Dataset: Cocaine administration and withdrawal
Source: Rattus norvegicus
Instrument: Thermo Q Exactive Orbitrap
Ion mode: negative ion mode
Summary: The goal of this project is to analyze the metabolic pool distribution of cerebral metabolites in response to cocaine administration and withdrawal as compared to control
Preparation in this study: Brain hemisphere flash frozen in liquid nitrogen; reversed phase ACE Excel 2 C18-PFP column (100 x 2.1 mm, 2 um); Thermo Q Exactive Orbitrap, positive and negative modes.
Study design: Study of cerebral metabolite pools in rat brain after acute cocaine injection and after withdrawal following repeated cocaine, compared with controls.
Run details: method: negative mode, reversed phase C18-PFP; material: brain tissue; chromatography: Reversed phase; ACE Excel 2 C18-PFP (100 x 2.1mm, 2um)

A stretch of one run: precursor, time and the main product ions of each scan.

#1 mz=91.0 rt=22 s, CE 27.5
(90.9,100),
(71.0,5),
(59.0,4),
(89.0,3)

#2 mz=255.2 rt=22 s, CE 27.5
(236.9,100),
(237.9,26),
(211.1,22),
(245.9,18),
(255.1,15),
(193.4,6),
(233.0,6),
(197.0,5),
(253.6,4),
(182.6,4),
(149.1,2),
(226.3,2)

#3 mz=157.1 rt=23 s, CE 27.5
(157.0,100),
(113.0,6),
(139.1,6),
(98.9,2),
(138.1,2),
(95.0,1),
(116.9,1)

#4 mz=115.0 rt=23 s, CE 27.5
(115.0,100),
(97.0,2),
(71.0,2)

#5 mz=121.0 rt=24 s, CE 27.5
(121.0,100),
(77.0,4),
(93.0,1)

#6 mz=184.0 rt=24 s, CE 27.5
(165.0,100),
(139.1,92),
(88.9,31),
(166.2,21),
(141.0,16),
(57.0,16),
(140.1,14),
(167.1,13),
(109.0,13),
(102.0,12),
(97.0,11),
(134.7,9),
(136.9,8),
(111.9,8),
(113.0,7),
(101.1,6),
(123.1,5),
(85.9,5),
(72.7,5),
(155.1,5),
(92.2,4),
(153.9,4)

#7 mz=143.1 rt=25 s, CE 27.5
(143.0,100),
(99.0,5),
(125.0,2),
(97.0,1)

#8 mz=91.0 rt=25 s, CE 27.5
(91.0,100),
(71.0,8),
(58.9,4),
(89.0,2)

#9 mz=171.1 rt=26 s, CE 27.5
(171.1,100),
(127.1,31),
(153.2,21),
(125.3,8),
(112.0,6),
(152.0,5),
(109.2,4),
(96.9,3),
(98.8,3),
(143.1,2),
(140.8,1),
(111.1,1),
(126.1,1),
(124.6,1),
(128.9,1),
(154.1,1)

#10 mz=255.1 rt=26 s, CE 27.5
(236.9,100),
(255.4,30),
(235.9,30),
(211.0,29),
(238.1,8),
(231.9,6),
(191.8,5),
(227.2,3),
(114.1,3),
(210.0,2)

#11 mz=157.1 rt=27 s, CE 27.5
(157.1,100),
(113.0,8),
(139.1,7),
(112.0,1),
(99.1,1),
(138.1,1),
(114.0,1),
(70.9,1),
(128.2,1),
(85.0,1),
(87.0,1),
(101.0,1),
(95.1,1)

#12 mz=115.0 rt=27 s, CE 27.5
(115.0,100),
(70.9,2)

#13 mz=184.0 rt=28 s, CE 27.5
(139.1,100),
(165.0,93),
(89.0,76),
(140.0,38),
(140.9,34),
(108.9,33),
(101.0,27),
(167.0,19),
(73.0,15),
(110.7,15),
(69.0,13),
(106.8,12),
(155.0,11),
(184.2,9),
(125.0,8),
(109.8,8),
(111.9,6),
(151.1,6),
(154.0,6),
(112.9,5),
(94.1,5),
(95.1,4)

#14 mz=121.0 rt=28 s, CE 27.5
(120.9,100),
(77.0,6)

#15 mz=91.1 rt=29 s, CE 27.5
(91.0,100),
(71.0,4),
(89.0,4),
(58.9,2)

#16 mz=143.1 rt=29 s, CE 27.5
(143.0,100),
(98.9,8),
(125.0,5),
(114.9,1),
(113.1,1),
(87.1,1),
(62.0,1),
(97.1,1)

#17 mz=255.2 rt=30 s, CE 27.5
(236.9,100),
(255.2,36),
(235.7,24),
(210.6,19),
(237.9,10),
(246.6,3),
(212.2,2),
(134.6,2),
(167.0,2)

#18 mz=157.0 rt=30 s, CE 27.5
(157.0,100),
(139.1,4),
(113.0,3),
(126.0,2),
(111.9,1),
(128.4,1),
(71.0,1),
(138.0,1),
(99.0,1),
(97.1,1)

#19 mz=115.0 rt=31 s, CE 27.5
(114.9,100),
(97.0,2),
(71.0,1),
(58.9,1)

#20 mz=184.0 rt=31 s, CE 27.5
(165.0,100),
(139.1,84),
(89.0,55),
(109.0,27),
(100.8,16),
(125.1,16),
(140.0,13),
(137.0,12),
(184.0,6),
(166.9,6),
(166.0,6),
(154.5,5),
(137.6,4),
(84.9,4),
(68.9,4),
(141.0,4),
(147.0,4),
(121.1,3),
(112.7,3),
(155.9,2),
(135.9,2),
(153.1,2)

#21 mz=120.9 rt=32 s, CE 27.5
(120.9,100),
(77.0,4)

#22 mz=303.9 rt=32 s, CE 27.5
(286.2,100),
(157.0,46),
(146.0,22),
(285.2,15),
(242.1,13),
(113.0,8),
(216.0,2)

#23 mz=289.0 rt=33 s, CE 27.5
(271.0,100)

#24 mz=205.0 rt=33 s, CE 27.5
(125.0,100),
(187.0,68),
(161.0,3)

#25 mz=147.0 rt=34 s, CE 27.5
(129.1,100),
(147.0,13)

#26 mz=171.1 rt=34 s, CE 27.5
(78.9,100),
(171.0,6),
(126.9,5),
(153.0,3)

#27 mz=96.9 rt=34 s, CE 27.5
(97.0,100),
(79.0,1)

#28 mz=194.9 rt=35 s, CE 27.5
(176.9,100),
(97.0,4)

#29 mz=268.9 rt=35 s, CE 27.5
(171.0,100),
(251.0,3)

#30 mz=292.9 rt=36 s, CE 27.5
(195.1,100)

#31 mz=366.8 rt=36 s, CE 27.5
(268.9,100)

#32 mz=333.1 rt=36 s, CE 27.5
(153.0,100),
(241.0,50)

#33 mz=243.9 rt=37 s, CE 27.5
(146.0,100),
(97.0,24),
(199.6,17),
(182.1,16),
(181.4,7)

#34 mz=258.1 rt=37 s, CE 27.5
(171.0,100),
(239.0,10),
(153.0,3),
(213.5,3),
(195.9,2)

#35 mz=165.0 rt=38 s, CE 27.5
(147.0,100),
(128.9,36),
(164.9,8),
(75.0,8),
(84.9,4),
(99.0,2),
(57.0,2)

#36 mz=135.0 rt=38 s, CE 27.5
(134.9,100),
(117.0,40),
(74.9,17),
(91.0,7),
(89.0,3)

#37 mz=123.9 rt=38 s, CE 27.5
(124.0,100)

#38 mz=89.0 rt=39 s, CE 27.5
(88.9,100),
(88.1,21)

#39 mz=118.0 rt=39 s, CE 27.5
(118.0,100),
(74.0,7),
(73.0,1)

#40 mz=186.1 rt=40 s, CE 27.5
(167.0,100),
(146.9,47),
(168.1,46),
(148.1,45),
(124.0,38),
(165.9,36),
(92.0,25),
(93.1,23),
(118.0,19),
(115.9,16),
(146.0,16),
(91.0,14),
(117.1,13),
(122.9,12),
(149.1,10),
(155.0,10),
(134.8,10),
(121.9,10),
(94.1,8),
(156.0,7),
(154.0,7),
(135.9,6)

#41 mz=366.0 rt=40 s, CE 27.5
(178.9,100),
(185.1,24),
(186.1,19),
(276.2,12),
(306.1,9),
(320.9,9),
(160.9,6),
(280.3,5),
(348.1,5),
(246.1,5),
(305.1,5),
(184.2,4),
(180.0,4),
(281.0,4),
(143.0,3),
(310.9,3),
(274.6,3),
(346.9,2),
(216.1,2),
(118.9,2),
(271.0,2)

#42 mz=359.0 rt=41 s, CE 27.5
(273.9,100),
(272.9,49),
(221.0,37),
(275.0,25),
(179.1,23),
(314.9,17),
(314.0,17),
(171.1,14),
(239.1,13),
(341.0,12),
(269.3,11),
(297.0,11),
(242.2,11),
(303.0,11),
(167.0,10),
(288.8,8),
(289.9,8),
(275.9,6),
(161.1,4),
(271.6,4),
(267.4,4),
(331.0,4)

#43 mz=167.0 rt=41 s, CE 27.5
(167.0,100),
(124.0,36),
(124.9,1)

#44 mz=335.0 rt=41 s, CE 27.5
(166.9,100)

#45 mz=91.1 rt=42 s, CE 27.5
(91.2,100),
(89.1,3),
(71.1,3),
(59.1,2)

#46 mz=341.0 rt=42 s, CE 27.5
(178.9,100),
(167.0,69),
(160.9,49),
(323.1,28),
(153.9,27),
(119.0,18),
(143.0,16),
(250.2,13),
(112.9,8),
(221.2,8),
(280.8,8),
(297.9,7),
(149.0,7),
(220.3,5),
(280.0,5),
(131.1,5),
(127.8,4),
(322.2,4),
(141.9,4),
(262.9,3),
(219.6,3),
(194.0,3)

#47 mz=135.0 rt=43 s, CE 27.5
(90.9,100),
(135.0,4)

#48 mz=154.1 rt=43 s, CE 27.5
(154.0,100),
(136.0,21),
(137.1,21),
(109.0,2),
(110.0,2),
(93.1,1),
(118.1,1)

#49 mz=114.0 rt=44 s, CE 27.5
(114.1,100)

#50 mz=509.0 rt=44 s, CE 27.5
(167.0,100)

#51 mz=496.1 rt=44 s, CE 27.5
(154.0,100),
(340.9,16),
(161.0,8),
(179.0,5),
(280.9,3)

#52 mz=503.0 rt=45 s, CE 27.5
(425.1,100),
(485.1,53),
(281.0,22),
(221.0,20),
(484.5,15),
(263.1,13),
(341.1,12),
(179.0,12),
(161.0,9),
(443.1,8),
(262.4,5),
(467.0,3),
(400.8,3),
(280.3,3),
(340.5,2)

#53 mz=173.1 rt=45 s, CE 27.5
(131.1,100),
(156.2,12)

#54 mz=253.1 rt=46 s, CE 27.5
(178.9,100),
(160.9,42),
(101.0,37),
(143.0,34),
(118.9,31),
(113.0,25),
(89.0,24),
(130.9,13),
(150.8,11),
(91.1,11),
(149.0,5),
(87.0,5),
(125.0,3),
(106.6,2)

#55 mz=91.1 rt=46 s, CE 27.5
(90.9,100),
(70.9,4),
(59.0,3),
(88.9,3)

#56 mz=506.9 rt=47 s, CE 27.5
(253.1,100)

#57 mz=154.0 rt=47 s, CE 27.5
(154.0,100),
(137.0,33),
(136.0,30),
(109.1,3),
(110.1,3),
(93.0,2),
(108.1,2),
(118.0,1),
(71.9,1)

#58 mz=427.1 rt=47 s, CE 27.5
(173.1,100),
(131.1,4)

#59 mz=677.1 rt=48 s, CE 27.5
(503.1,100),
(341.0,34),
(425.0,15),
(280.8,4),
(323.1,4),
(221.1,4),
(443.0,3),
(484.9,3),
(383.1,2)

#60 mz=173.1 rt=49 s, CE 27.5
(131.0,100),
(173.0,20),
(155.0,5),
(129.0,3),
(156.1,3),
(113.1,3)
